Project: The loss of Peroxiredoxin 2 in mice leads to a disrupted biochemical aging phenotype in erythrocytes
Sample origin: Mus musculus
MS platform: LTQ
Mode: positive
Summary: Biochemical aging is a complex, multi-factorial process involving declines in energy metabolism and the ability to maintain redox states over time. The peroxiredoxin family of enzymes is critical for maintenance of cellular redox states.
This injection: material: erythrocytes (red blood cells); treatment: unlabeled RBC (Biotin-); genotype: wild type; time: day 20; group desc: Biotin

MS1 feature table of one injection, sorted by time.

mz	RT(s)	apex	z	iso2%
716.4	331	1.6e4	-	-
842.5	331	4.1e4	-	-
449.4	331	4.0e4	-	-
844.6	331	2.6e4	-	-
133.1	331	1.7e4	-	-
577.3	331	1.4e4	-	-
131.2	331	1.1e4	-	-
306.3	332	2.8e4	-	-
864.6	332	2.4e4	-	-
438.1	332	2.3e4	-	-
342.3	332	2.2e4	-	-
823.6	332	1.6e4	-	-
714.1	332	1.3e4	-	-
841.3	332	1.2e4	-	-
697.6	332	1.0e4	-	-
332.2	332	5.9e4	-	-
337.2	332	4.2e4	-	-
780.4	332	3.3e4	1	-
748.5	332	2.1e4	-	-
691.0	332	1.7e4	-	-
637.1	332	1.4e4	-	-
275.3	332	1.2e4	-	-
764.4	332	1.2e4	-	-
594.4	332	5.8e4	1	-
648.5	332	5.3e4	-	-
798.5	332	5.3e4	1	-
806.6	332	4.5e4	-	-
333.2	332	4.2e4	-	-
802.6	332	3.5e4	1	-
378.4	332	3.4e4	-	-
336.8	332	3.4e4	-	-
688.3	332	3.2e4	1	-
687.5	332	3.1e4	1	-
315.3	332	2.4e4	-	-
600.4	332	2.3e4	-	-
861.4	332	1.9e4	-	-
537.0	332	1.8e4	-	-
568.4	332	1.8e4	-	-
587.1	332	1.7e4	-	-
616.4	332	1.7e4	-	-
